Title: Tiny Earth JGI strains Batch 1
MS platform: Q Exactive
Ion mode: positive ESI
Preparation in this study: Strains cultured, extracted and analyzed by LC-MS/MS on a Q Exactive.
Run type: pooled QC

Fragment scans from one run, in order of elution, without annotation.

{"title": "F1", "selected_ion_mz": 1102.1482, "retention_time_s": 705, "mz_values": [926.511,827.441,583.332,455.272,360.197,344.187,342.186,340.167,308.201,263.143,245.132,245.117,229.158,227.106,226.122,217.137,211.147,200.143,199.111,197.132,195.116,183.152,169.136,126.057,120.083,98.062,86.098,84.046], "intensity_values": [167,196,338,185,229,474,278,218,214,235,373,999,178,410,318,401,208,182,300,213,259,301,189,318,579,249,592,219]}

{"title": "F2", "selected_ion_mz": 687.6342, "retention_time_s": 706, "mz_values": [344.186,342.186,340.166,246.120,245.131,245.117,244.132,230.117,229.158,227.106,226.122,217.137,215.142,200.142,199.111,197.131,195.116,183.152,169.136,126.057,120.083,101.073,98.062,86.098,84.046,72.082,71.070,70.067], "intensity_values": [124,38,31,30,45,299,30,47,50,89,49,50,36,88,52,43,30,49,46,31,108,54,40,256,67,257,44,999]}

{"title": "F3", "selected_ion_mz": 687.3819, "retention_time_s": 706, "mz_values": [344.186,342.186,340.166,246.120,245.117,244.133,230.117,229.158,227.106,226.122,217.137,215.142,200.142,199.111,197.131,195.116,183.152,169.136,136.078,126.057,120.083,101.073,98.062,86.098,84.046,72.082,71.070,70.067], "intensity_values": [127,35,31,30,295,29,46,50,88,48,48,36,89,55,43,29,50,44,29,30,106,55,41,256,68,254,44,999]}

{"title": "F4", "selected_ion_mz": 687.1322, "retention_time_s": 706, "mz_values": [344.186,342.186,340.166,245.131,245.117,244.133,230.117,229.158,227.106,226.122,217.137,215.142,200.142,199.111,197.131,195.116,183.152,169.136,136.078,126.057,120.083,101.073,98.062,86.098,84.046,72.082,71.070,70.067], "intensity_values": [126,37,30,37,290,28,45,51,93,50,47,37,84,54,42,29,46,45,28,29,109,55,40,246,68,250,44,999]}

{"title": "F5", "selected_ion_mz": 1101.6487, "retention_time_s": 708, "mz_values": [927.515,926.511,827.441,584.336,583.333,455.272,344.187,342.186,340.167,308.202,245.132,245.117,229.158,229.122,227.106,226.122,217.137,211.148,199.111,197.132,195.116,183.152,169.136,126.057,120.083,98.062,86.098,84.046], "intensity_values": [193,375,272,192,561,298,999,393,383,266,501,835,255,308,744,473,481,248,529,265,317,407,237,347,721,300,718,271]}

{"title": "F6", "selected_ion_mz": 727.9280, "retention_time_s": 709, "mz_values": [344.186,342.186,340.166,245.131,245.117,230.117,229.158,229.122,227.106,226.122,217.137,215.142,200.142,199.111,197.131,183.152,169.136,126.057,120.083,115.089,101.073,98.062,86.098,84.046,74.062,72.082,71.070,70.067], "intensity_values": [128,32,35,37,205,32,38,30,100,58,44,29,55,63,42,43,44,30,107,31,60,41,238,72,28,220,46,999]}

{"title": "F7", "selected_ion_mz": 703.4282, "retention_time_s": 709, "mz_values": [344.186,342.186,340.166,245.131,245.117,230.117,229.158,229.122,227.106,226.122,217.137,215.142,200.142,199.111,197.131,183.152,173.131,169.136,126.057,120.083,115.089,101.073,98.062,86.098,84.046,72.082,71.070,70.067], "intensity_values": [168,41,45,44,276,40,47,34,116,73,50,39,59,68,49,46,32,51,32,110,33,62,40,243,73,227,46,999]}

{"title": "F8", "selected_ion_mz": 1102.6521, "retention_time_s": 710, "mz_values": [927.514,926.510,827.441,584.336,583.332,455.272,344.187,342.186,340.167,308.201,245.132,245.117,229.158,229.122,227.106,226.122,217.137,211.147,199.111,197.132,195.116,183.152,169.136,126.057,120.083,98.062,86.098,84.046], "intensity_values": [190,372,309,198,563,291,999,403,456,237,477,850,232,316,781,558,464,234,526,266,304,363,251,332,744,273,660,254]}

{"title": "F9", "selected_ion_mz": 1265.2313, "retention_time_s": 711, "mz_values": [927.514,926.511,828.444,827.441,584.336,583.332,455.272,453.252,427.277,344.187,342.186,340.167,308.201,245.132,245.117,227.106,226.122,217.137,211.147,199.111,197.132,195.116,183.152,169.136,126.057,120.083,115.089,98.062], "intensity_values": [285,539,266,551,273,817,419,353,278,653,548,823,286,691,955,484,999,648,249,354,291,366,349,231,380,913,294,326]}

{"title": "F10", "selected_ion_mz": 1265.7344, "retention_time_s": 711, "mz_values": [927.514,926.511,828.444,827.441,653.371,584.336,583.332,472.299,455.272,453.252,427.277,344.186,342.186,340.166,308.201,245.132,245.117,227.106,226.122,217.137,199.111,197.132,195.116,183.152,126.057,120.083,115.089,98.062], "intensity_values": [300,589,289,625,261,305,922,246,481,384,300,666,575,882,271,703,945,468,999,619,334,284,353,337,367,913,290,323]}

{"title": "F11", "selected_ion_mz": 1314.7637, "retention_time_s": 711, "mz_values": [927.514,926.510,828.444,827.441,584.335,583.332,472.298,455.272,453.252,427.277,344.186,342.186,340.166,308.201,245.132,245.117,227.106,226.122,217.137,211.147,199.111,197.131,195.116,183.152,126.057,120.083,115.089,98.062], "intensity_values": [332,616,296,622,305,877,248,451,387,286,595,564,891,267,669,962,426,999,619,240,313,280,361,341,378,915,316,332]}

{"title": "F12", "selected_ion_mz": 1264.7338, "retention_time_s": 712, "mz_values": [927.514,926.510,828.444,827.441,653.371,584.335,583.332,455.272,453.252,427.277,344.186,342.186,340.166,308.201,245.132,245.117,227.106,226.122,217.137,211.147,199.111,197.132,195.116,183.152,126.057,120.083,115.089,98.062], "intensity_values": [260,493,252,526,235,275,786,421,341,281,641,531,860,252,661,991,467,999,630,229,325,272,350,326,343,879,288,294]}

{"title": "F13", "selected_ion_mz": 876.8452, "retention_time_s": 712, "mz_values": [583.330,344.186,342.185,340.166,245.131,245.116,229.121,227.106,226.122,217.136,199.110,197.131,195.116,183.152,173.131,169.136,167.120,126.057,120.083,115.088,101.073,98.062,86.098,84.046,74.062,72.082,71.070,70.067], "intensity_values": [44,104,39,60,51,244,33,94,106,61,69,58,38,40,33,58,26,51,139,54,59,54,166,84,26,84,46,999]}

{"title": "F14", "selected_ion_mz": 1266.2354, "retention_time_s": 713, "mz_values": [927.514,926.511,828.444,827.441,653.371,584.335,583.332,455.272,453.252,427.277,344.187,342.186,340.166,308.201,245.132,245.117,229.122,227.106,226.122,217.137,199.111,197.132,195.116,183.152,126.057,120.083,115.089,98.062], "intensity_values": [291,558,237,531,256,283,845,449,370,292,718,571,895,273,691,957,242,482,999,640,340,280,339,323,352,916,289,312]}

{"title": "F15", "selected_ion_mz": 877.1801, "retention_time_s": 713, "mz_values": [583.330,344.186,342.186,340.166,245.131,245.116,229.121,227.106,226.122,217.137,199.111,197.131,195.116,183.152,173.131,169.136,167.120,126.057,120.083,115.088,101.073,98.062,86.098,84.046,74.062,72.082,71.070,70.067], "intensity_values": [40,91,33,53,44,207,32,87,98,57,65,54,35,37,31,55,25,49,137,56,57,53,162,83,27,84,44,999]}

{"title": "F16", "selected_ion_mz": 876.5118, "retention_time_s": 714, "mz_values": [583.330,453.251,344.186,342.186,340.166,245.131,245.117,229.121,227.106,226.122,217.137,199.111,197.131,195.116,183.152,173.131,169.136,126.057,120.083,115.089,101.073,98.062,86.098,84.046,74.062,72.082,71.070,70.067], "intensity_values": [38,23,93,30,49,43,189,29,87,92,52,65,50,33,36,30,53,47,134,54,60,52,164,82,29,88,44,999]}

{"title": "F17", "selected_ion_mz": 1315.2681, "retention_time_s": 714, "mz_values": [927.514,926.510,827.441,584.336,583.332,455.272,453.252,427.277,344.187,342.186,340.167,308.201,245.132,245.117,229.122,227.106,226.122,217.137,211.147,199.111,197.132,195.116,183.152,167.121,126.057,120.083,115.089,98.062], "intensity_values": [265,489,427,226,655,359,309,235,625,491,795,252,635,841,234,480,999,622,223,349,266,362,332,216,350,895,305,307]}

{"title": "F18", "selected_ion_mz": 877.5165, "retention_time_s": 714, "mz_values": [583.330,453.251,344.186,342.186,340.166,245.131,245.116,229.121,227.106,226.122,217.137,199.111,197.131,195.116,183.152,173.131,169.136,126.057,120.083,115.088,101.073,98.062,86.098,84.046,74.062,72.082,71.070,70.067], "intensity_values": [45,26,110,37,59,51,210,37,103,105,62,77,57,39,41,33,60,50,142,57,59,55,164,85,27,84,44,999]}

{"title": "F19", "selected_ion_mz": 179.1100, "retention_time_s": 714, "mz_values": [179.110,177.010,175.151,173.132,161.099,151.078,149.026,144.047,134.999,133.067,133.037,131.004,120.083,119.021,118.089,116.988,116.073,105.072,102.970,101.010,99.981,98.977,95.088,86.098,72.083,70.067,57.072,56.967], "intensity_values": [76,34,24,27,46,32,63,25,157,93,68,22,30,110,65,540,94,42,24,45,20,999,24,100,129,164,33,30]}

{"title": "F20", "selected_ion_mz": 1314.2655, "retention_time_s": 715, "mz_values": [927.514,926.510,827.441,653.371,584.336,583.332,472.298,455.272,453.252,427.277,344.186,342.186,340.166,308.201,245.132,245.117,229.122,227.106,226.122,217.137,199.111,197.132,195.116,183.152,126.057,120.083,115.089,98.062], "intensity_values": [363,694,486,239,304,845,247,453,367,301,748,584,879,270,670,792,264,518,999,626,389,254,346,332,374,881,305,307]}

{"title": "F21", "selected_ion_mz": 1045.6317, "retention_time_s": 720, "mz_values": [927.513,926.510,583.332,455.272,345.190,344.186,342.186,340.166,308.201,245.132,245.117,229.158,229.122,227.106,226.122,217.137,211.147,199.111,197.132,195.116,183.152,169.136,126.057,120.083,101.073,98.062,86.098,84.046], "intensity_values": [166,307,335,181,162,999,273,267,158,357,269,186,321,783,371,388,181,513,213,224,290,191,265,613,156,217,560,231]}

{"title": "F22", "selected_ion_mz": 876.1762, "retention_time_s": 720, "mz_values": [583.330,344.186,342.186,340.166,245.132,245.117,229.122,227.106,226.122,217.137,199.111,197.132,195.116,183.152,183.116,173.131,169.136,126.057,120.083,115.089,101.073,98.062,86.098,84.046,74.062,72.082,71.070,70.067], "intensity_values": [35,148,30,46,44,53,49,133,84,52,99,50,32,38,27,28,52,50,132,53,58,51,174,82,27,105,46,999]}

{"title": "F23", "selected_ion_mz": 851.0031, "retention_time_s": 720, "mz_values": [583.331,345.189,344.186,342.186,340.166,245.132,245.117,229.158,229.122,227.106,226.122,217.137,199.111,197.131,195.116,183.152,173.131,169.136,126.057,120.083,115.089,101.073,98.062,86.098,84.046,72.082,71.070,70.067], "intensity_values": [51,41,260,48,72,64,92,36,74,199,120,72,132,71,43,54,38,66,53,133,52,64,48,189,80,120,46,999]}

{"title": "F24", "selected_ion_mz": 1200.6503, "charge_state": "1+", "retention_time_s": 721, "mz_values": [927.514,926.511,583.332,455.272,383.234,344.187,342.186,340.167,308.201,245.132,245.117,229.158,229.122,227.106,226.122,217.137,211.147,199.111,197.132,195.116,183.152,183.116,155.084,126.057,120.083,98.062,86.098,84.046], "intensity_values": [246,456,414,239,298,999,347,367,215,472,185,302,352,766,455,468,186,546,211,273,285,191,177,303,668,261,504,191]}

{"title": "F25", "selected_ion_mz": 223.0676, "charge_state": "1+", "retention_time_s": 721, "mz_values": [223.068,215.143,213.127,211.148,201.127,200.143,199.111,197.132,183.152,181.100,173.132,167.037,149.026,136.078,134.999,120.083,118.089,116.988,116.073,101.073,98.977,86.098,73.086,72.083,71.087,70.067,57.072,55.056], "intensity_values": [240,181,39,122,85,299,66,50,59,53,79,47,125,80,36,109,360,137,327,40,277,411,38,999,39,782,62,48]}

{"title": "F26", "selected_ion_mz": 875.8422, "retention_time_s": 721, "mz_values": [583.331,345.189,344.186,342.186,340.166,245.132,245.117,229.158,229.122,227.106,226.122,217.137,199.111,197.131,195.116,183.152,173.131,169.136,126.057,120.083,115.089,101.073,98.062,86.098,84.046,72.082,71.070,70.067], "intensity_values": [51,40,240,45,63,61,61,36,71,197,109,72,137,67,42,50,34,64,55,146,54,60,51,181,83,115,44,999]}

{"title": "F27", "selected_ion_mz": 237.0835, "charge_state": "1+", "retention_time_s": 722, "mz_values": [237.083,230.162,230.117,229.159,228.138,227.106,227.044,227.026,226.046,225.047,223.067,215.143,211.148,201.127,200.143,199.111,183.152,173.132,149.026,136.078,120.083,118.089,116.073,98.977,86.098,72.083,70.067,55.056], "intensity_values": [164,47,216,390,299,271,108,145,155,999,169,128,60,47,258,50,36,48,71,51,65,218,197,39,275,717,546,39]}

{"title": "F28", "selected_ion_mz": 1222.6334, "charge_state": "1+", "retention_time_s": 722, "mz_values": [927.513,926.510,583.332,455.271,383.234,344.186,342.186,340.166,308.201,245.132,229.158,229.122,227.106,226.122,217.137,211.147,200.142,199.111,197.131,195.116,183.152,183.116,169.136,155.084,126.057,120.083,98.062,86.098], "intensity_values": [249,463,417,248,387,999,338,242,245,437,338,388,777,296,481,192,186,590,201,271,281,225,179,165,291,641,269,527]}

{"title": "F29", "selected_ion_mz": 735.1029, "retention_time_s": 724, "mz_values": [345.189,344.186,342.186,245.132,245.117,229.122,227.106,226.122,217.137,200.142,199.111,197.131,195.116,183.152,183.116,169.136,126.057,120.083,118.088,101.073,98.062,86.098,84.046,74.062,72.082,71.070,70.067,55.056], "intensity_values": [32,202,30,40,32,48,157,34,45,103,95,38,28,33,38,40,31,113,27,53,55,259,82,27,344,43,999,31]}

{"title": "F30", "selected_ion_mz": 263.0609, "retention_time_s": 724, "mz_values": [247.133,245.117,244.133,237.083,230.117,229.158,229.141,228.138,228.110,227.106,227.026,225.046,223.067,215.142,201.146,200.143,199.111,149.026,136.078,120.083,118.088,116.073,101.073,86.098,73.086,72.083,70.067,55.056], "intensity_values": [35,257,78,53,141,270,71,736,45,418,47,310,54,73,62,737,78,48,46,69,311,150,51,275,44,999,564,45]}

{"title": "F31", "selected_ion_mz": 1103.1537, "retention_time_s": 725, "mz_values": [927.512,926.509,583.331,455.271,345.190,344.186,342.186,340.166,308.201,245.132,229.122,227.106,226.122,217.137,211.147,200.142,199.111,197.131,195.116,183.152,183.116,169.136,167.120,126.057,120.083,98.062,86.098,84.046], "intensity_values": [174,331,273,163,165,999,235,121,178,331,375,804,187,324,151,168,573,171,211,204,175,140,129,233,517,208,450,171]}

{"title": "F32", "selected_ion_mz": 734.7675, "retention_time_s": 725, "mz_values": [345.189,344.186,342.186,245.132,245.117,229.122,227.106,226.122,217.137,200.142,199.111,197.131,195.116,183.152,183.116,169.136,155.120,126.057,120.083,101.073,98.062,86.098,84.046,74.062,72.082,71.070,70.067,55.056], "intensity_values": [34,228,33,38,28,48,155,32,42,102,93,37,28,35,35,42,28,33,115,56,56,275,86,28,345,43,999,32]}

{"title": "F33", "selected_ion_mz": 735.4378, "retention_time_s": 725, "mz_values": [345.189,344.186,342.186,245.132,245.117,229.121,227.106,226.122,217.137,200.142,199.111,197.131,195.116,183.152,183.116,169.136,155.120,126.057,120.083,101.073,98.062,86.098,84.046,74.062,72.082,71.070,70.067,55.056], "intensity_values": [44,290,39,49,36,59,191,42,53,116,113,47,33,38,40,47,30,35,126,59,60,268,83,29,333,45,999,30]}

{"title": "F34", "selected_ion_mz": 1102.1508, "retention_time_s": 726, "mz_values": [927.512,926.509,583.332,455.271,345.190,344.186,342.186,340.166,308.201,245.132,229.121,227.106,226.122,217.137,211.147,200.142,199.111,197.131,195.116,183.152,183.116,169.136,167.120,126.057,120.083,98.062,86.098,84.046], "intensity_values": [188,353,293,161,160,999,226,167,155,276,314,680,206,274,119,126,457,155,176,175,146,118,106,185,426,167,376,137]}

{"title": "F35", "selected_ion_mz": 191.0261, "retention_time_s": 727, "mz_values": [181.100,179.110,177.010,173.131,149.026,149.015,136.078,134.999,133.067,133.037,131.004,120.083,119.021,118.089,116.988,116.073,105.072,101.010,99.981,98.977,86.098,72.083,70.067,57.072,56.967], "intensity_values": [49,32,25,31,67,22,28,154,32,48,27,37,44,167,554,120,32,21,25,999,126,261,253,33,37]}

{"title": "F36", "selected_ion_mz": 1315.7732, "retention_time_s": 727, "mz_values": [927.513,926.510,584.335,583.332,472.298,455.271,453.251,427.277,345.190,344.186,342.186,340.166,308.201,245.132,229.121,227.106,226.122,217.137,199.111,197.131,195.116,183.152,183.116,169.136,126.057,120.083,115.089,98.062], "intensity_values": [444,840,212,600,173,330,270,209,170,999,409,636,208,483,348,655,692,434,474,198,250,213,169,167,259,646,201,218]}

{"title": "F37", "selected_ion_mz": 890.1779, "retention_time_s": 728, "mz_values": [583.330,453.251,345.189,344.186,342.186,340.166,245.132,229.121,227.106,226.122,217.136,199.110,197.131,195.116,183.152,183.115,173.131,169.136,126.057,120.083,115.088,101.073,98.062,86.098,84.046,72.082,71.070,70.067], "intensity_values": [52,32,38,241,45,76,63,80,206,126,71,155,72,46,43,42,37,69,58,155,62,63,60,172,86,104,46,999]}

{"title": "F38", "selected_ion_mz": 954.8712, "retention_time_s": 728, "mz_values": [926.506,583.330,344.186,342.186,340.166,245.132,229.122,227.106,226.122,217.137,199.111,197.131,195.116,183.152,183.116,173.131,169.136,167.120,126.057,120.083,115.089,101.073,98.062,86.098,84.046,72.082,71.070,70.067], "intensity_values": [30,43,157,36,64,55,68,162,116,69,130,60,43,46,40,34,68,33,58,167,72,60,77,158,98,78,46,999]}

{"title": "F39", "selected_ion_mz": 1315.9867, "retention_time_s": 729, "mz_values": [927.512,926.509,653.370,584.335,583.331,455.271,453.251,427.276,345.189,344.186,342.186,340.166,308.201,245.132,229.121,227.106,226.122,217.137,211.147,199.111,197.131,195.116,183.152,183.116,126.057,120.083,115.088,98.062], "intensity_values": [367,691,163,172,495,280,235,189,160,999,368,596,190,467,366,685,723,428,160,499,185,242,189,170,249,634,214,219]}

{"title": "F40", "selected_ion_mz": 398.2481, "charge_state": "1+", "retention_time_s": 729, "mz_values": [376.265,346.192,345.190,344.187,342.186,340.167,326.176,296.201,245.117,244.133,230.117,229.158,229.122,228.110,227.106,226.122,215.142,200.143,199.111,197.132,173.131,120.083,118.088,116.073,101.073,86.098,72.083,70.067], "intensity_values": [31,23,164,999,32,24,29,23,60,27,39,57,27,26,235,40,25,33,48,23,35,22,41,28,28,109,166,299]}

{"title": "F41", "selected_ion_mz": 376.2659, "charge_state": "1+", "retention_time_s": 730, "mz_values": [376.265,346.192,345.190,344.187,342.186,340.167,326.176,296.201,245.117,244.133,230.117,229.158,228.110,227.106,226.122,215.143,201.127,200.143,199.111,173.131,118.088,116.073,101.073,86.098,72.083,70.067], "intensity_values": [39,25,163,999,29,23,27,20,61,28,40,62,21,199,32,22,23,27,36,37,43,26,23,101,160,263]}

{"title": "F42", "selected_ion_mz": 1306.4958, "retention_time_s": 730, "mz_values": [927.512,926.509,653.370,584.335,583.331,455.271,453.251,427.276,345.189,344.186,342.186,340.166,308.201,245.132,229.121,227.106,226.122,217.137,199.111,197.131,195.116,183.152,183.115,169.136,126.057,120.083,115.088,98.062], "intensity_values": [356,660,159,169,475,266,232,173,169,999,354,586,180,446,346,663,696,398,481,184,237,167,168,155,230,594,197,200]}

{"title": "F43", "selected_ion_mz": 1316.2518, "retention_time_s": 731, "mz_values": [927.512,926.509,584.335,583.331,455.271,453.251,427.276,345.189,344.186,342.186,340.166,308.201,245.132,229.121,227.106,226.122,217.137,208.111,199.111,197.131,195.116,183.152,183.115,169.136,126.057,120.083,115.088,98.062], "intensity_values": [392,734,185,535,307,246,199,168,999,396,622,192,515,391,748,797,449,170,556,207,267,196,182,175,268,691,240,240]}

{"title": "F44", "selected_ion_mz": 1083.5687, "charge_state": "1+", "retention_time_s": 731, "mz_values": [927.512,926.509,653.370,584.335,583.332,455.271,453.251,427.277,345.190,344.186,342.186,340.166,308.201,245.132,229.122,227.106,226.122,217.137,199.111,197.131,195.116,183.152,169.136,126.057,120.083,98.062,86.098,84.046], "intensity_values": [256,476,183,133,375,178,163,102,170,999,223,363,100,243,248,597,384,205,348,119,124,136,105,133,332,108,243,101]}

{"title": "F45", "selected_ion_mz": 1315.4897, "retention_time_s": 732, "mz_values": [927.513,926.509,653.370,584.335,583.332,472.298,455.271,453.251,427.276,345.190,344.186,342.186,340.166,308.201,245.132,229.121,227.106,226.122,217.137,199.111,197.131,195.116,183.152,183.116,126.057,120.083,115.089,98.062], "intensity_values": [418,799,180,194,561,162,312,267,200,160,999,399,628,198,486,377,671,727,442,505,181,255,183,184,253,640,211,212]}

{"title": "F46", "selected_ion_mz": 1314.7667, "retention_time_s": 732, "mz_values": [927.513,926.510,653.370,584.335,583.332,472.298,455.271,453.251,427.277,345.190,344.186,342.186,340.166,308.201,245.132,229.121,227.106,226.122,217.137,199.111,197.131,195.116,183.152,183.116,126.057,120.083,115.089,98.062], "intensity_values": [404,755,189,195,593,166,321,264,208,170,999,396,629,179,441,343,646,693,416,453,175,232,171,163,232,589,205,206]}

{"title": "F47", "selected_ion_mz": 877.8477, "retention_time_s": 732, "mz_values": [583.330,453.251,345.189,344.186,342.186,340.166,245.132,229.121,227.106,226.122,217.137,199.111,197.131,195.116,183.152,183.115,173.131,169.136,126.057,120.083,115.088,101.073,98.062,86.098,84.046,72.082,71.070,70.067], "intensity_values": [46,31,30,197,39,70,56,69,179,124,65,137,67,40,37,37,40,70,54,152,66,62,59,161,90,104,46,999]}

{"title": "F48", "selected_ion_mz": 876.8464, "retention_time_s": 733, "mz_values": [583.330,453.251,345.189,344.186,342.185,340.165,245.132,229.121,227.106,226.122,217.136,199.110,197.131,195.116,183.152,183.115,173.131,169.136,126.057,120.083,115.088,101.073,98.062,86.098,84.046,72.082,71.070,70.067], "intensity_values": [46,33,33,203,42,74,59,71,186,131,69,142,70,43,38,39,39,69,54,150,65,62,60,166,90,109,45,999]}

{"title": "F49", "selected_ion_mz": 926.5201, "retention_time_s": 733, "mz_values": [583.330,344.186,342.186,340.166,245.132,229.121,227.106,226.122,217.137,199.111,197.131,195.116,183.152,183.116,173.131,169.136,167.120,126.057,120.083,115.088,101.073,98.062,86.098,84.046,74.062,72.082,71.070,70.067], "intensity_values": [38,140,36,64,56,60,151,122,66,124,62,42,40,38,38,65,31,57,153,72,61,66,160,90,27,90,45,999]}

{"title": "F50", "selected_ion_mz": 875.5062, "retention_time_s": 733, "mz_values": [583.330,453.251,345.189,344.186,342.185,340.166,245.131,229.121,227.106,226.122,217.136,199.110,197.131,195.116,183.152,183.115,173.131,169.136,126.057,120.083,115.088,101.073,98.062,86.098,84.046,72.082,71.070,70.067], "intensity_values": [49,34,33,210,43,75,61,72,192,133,70,143,74,44,42,38,41,70,52,148,64,63,59,165,89,109,44,999]}

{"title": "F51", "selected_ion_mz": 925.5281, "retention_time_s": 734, "mz_values": [583.330,453.251,344.186,342.185,340.166,245.132,229.121,227.106,226.122,217.136,199.110,197.131,195.116,183.152,183.115,173.131,169.136,167.120,126.057,120.083,115.088,101.073,98.062,86.098,84.046,72.082,71.070,70.067], "intensity_values": [42,28,150,38,72,60,65,162,131,70,130,67,45,46,39,41,66,31,59,156,70,61,62,163,90,91,45,999]}
